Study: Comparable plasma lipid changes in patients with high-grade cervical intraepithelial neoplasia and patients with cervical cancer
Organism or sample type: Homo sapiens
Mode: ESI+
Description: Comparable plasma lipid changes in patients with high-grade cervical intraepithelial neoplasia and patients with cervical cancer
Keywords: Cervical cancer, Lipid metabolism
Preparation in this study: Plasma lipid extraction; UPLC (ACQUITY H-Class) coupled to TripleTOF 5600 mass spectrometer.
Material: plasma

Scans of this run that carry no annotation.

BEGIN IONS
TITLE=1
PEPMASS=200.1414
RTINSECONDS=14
98.9765 100
98.9794 50
139.9980 50
140.0030 35
158.9963 35
159.0016 27
98.9695 23
159.0355 23
159.0319 19
158.9910 15
END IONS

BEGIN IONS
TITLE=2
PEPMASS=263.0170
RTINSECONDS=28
104.9903 100
104.9947 100
263.0205 100
132.1410 67
218.9418 67
245.2210 67
END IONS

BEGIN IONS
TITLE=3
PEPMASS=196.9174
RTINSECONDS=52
196.9192 100
152.9269 29
155.0800 14
169.1003 14
END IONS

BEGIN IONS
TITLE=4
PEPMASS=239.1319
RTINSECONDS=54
163.0753 100
239.1324 95
163.0807 52
239.1280 45
105.0334 11
117.0959 11
133.0876 11
59.0533 7
89.0560 7
133.0827 7
END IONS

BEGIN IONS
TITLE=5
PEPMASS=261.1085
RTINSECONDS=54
261.1079 100
261.1125 96
71.0491 5
81.0396 5
END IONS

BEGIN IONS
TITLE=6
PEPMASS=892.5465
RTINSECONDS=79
892.5453 100
892.5579 53
768.8369 12
861.8315 5
862.4869 5
862.6447 5
862.9019 5
863.5038 5
867.0573 5
870.8724 5
END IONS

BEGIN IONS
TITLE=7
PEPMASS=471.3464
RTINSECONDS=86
471.3485 100
471.3424 84
59.0651 5
END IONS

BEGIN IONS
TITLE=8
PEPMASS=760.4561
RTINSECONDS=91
760.4618 100
760.4695 84
760.4540 52
760.4852 48
760.4423 40
760.2202 24
760.2124 20
760.5709 16
760.1852 12
760.4267 12
END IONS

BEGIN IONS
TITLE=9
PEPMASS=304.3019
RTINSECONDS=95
199.1699 100
199.1619 90
113.0598 80
304.3002 80
113.0643 61
287.1484 61
287.2202 61
287.2298 61
287.2106 51
111.1137 39
END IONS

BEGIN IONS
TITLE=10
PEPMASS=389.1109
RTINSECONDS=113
223.0644 100
223.0581 90
389.1103 79
297.0827 69
297.0730 58
281.0497 47
149.0450 37
167.0542 37
149.0415 26
371.0992 26
END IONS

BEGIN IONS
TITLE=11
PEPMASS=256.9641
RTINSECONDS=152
256.9649 100
256.9604 63
240.1474 16
173.1258 10
54.9893 5
END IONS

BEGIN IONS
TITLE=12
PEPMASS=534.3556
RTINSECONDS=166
534.3611 100
104.1047 5
223.1660 5
384.9829 5
456.0186 5
474.1967 5
474.8799 5
475.0678 5
476.2634 5
476.3065 5
END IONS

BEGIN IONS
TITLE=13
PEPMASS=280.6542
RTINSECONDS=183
149.0210 100
150.0265 51
240.1035 51
150.0196 33
151.0267 33
206.0844 33
221.1379 33
END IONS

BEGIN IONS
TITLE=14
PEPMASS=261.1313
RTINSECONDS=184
261.1288 100
69.0709 3
79.0553 3
140.9696 3
150.0682 3
157.9828 3
161.0969 3
171.1128 3
177.0537 3
192.1174 3
END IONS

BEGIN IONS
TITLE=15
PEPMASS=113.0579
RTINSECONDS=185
113.0586 100
113.0616 100
68.0531 16
69.0310 16
71.0363 16
71.9526 16
84.0915 16
85.0725 16
96.0899 16
END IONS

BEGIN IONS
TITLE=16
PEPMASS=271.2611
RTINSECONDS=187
271.2594 100
271.2641 95
59.0686 5
END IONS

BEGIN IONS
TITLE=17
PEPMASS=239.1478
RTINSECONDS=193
239.1499 100
133.0828 35
177.1118 17
89.0641 13
197.0958 13
151.0892 8
180.9722 8
197.0839 8
198.1246 4
211.1452 4
END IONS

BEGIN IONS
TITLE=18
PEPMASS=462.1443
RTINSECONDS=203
462.1460 100
445.1233 79
445.1024 58
445.1144 58
445.1084 53
341.0146 21
429.0783 21
429.0871 21
403.2161 16
END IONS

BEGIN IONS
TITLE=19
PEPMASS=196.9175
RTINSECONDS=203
196.9173 100
152.9287 22
155.0818 22
81.0741 11
113.0329 11
152.9165 11
END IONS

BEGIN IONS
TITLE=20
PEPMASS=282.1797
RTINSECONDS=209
265.2476 100
265.2568 76
150.0265 49
151.0302 49
152.0337 49
183.0863 49
247.2360 49
265.2430 24
END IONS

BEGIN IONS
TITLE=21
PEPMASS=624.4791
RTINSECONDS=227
295.1065 100
END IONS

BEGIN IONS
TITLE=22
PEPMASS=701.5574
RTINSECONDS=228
701.5641 100
701.5529 91
684.3995 9
684.5437 9
178.1154 5
595.1121 5
595.8051 5
END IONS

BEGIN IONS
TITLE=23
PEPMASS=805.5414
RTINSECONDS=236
805.5299 100
805.5419 94
524.3745 41
524.3680 23
745.2598 11
803.0376 11
END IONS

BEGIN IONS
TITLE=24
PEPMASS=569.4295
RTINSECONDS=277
569.4241 100
569.4376 64
552.4521 8
END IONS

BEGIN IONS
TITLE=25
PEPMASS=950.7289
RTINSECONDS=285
950.7305 100
950.7392 100
123.9713 5
843.6238 5
862.8141 5
888.9182 5
END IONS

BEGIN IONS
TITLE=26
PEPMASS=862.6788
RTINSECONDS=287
862.6701 100
862.6826 61
177.1116 5
629.8298 5
682.7515 5
714.2168 5
770.4247 5
775.9761 5
778.7454 5
779.2581 5
END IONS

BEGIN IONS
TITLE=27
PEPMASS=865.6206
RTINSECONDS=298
865.6306 100
865.6140 75
637.1121 5
743.0011 5
759.8407 5
773.6157 5
794.2373 5
801.8288 5
803.7944 5
803.8465 5
END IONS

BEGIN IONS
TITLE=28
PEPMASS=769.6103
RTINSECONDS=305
769.6021 100
769.6138 91
728.5960 9
59.0609 5
END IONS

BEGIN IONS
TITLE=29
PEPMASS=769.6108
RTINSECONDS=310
769.6172 100
769.6054 66
273.1732 5
END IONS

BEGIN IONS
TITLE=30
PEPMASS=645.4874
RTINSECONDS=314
645.4886 100
637.4372 11
148.0085 5
END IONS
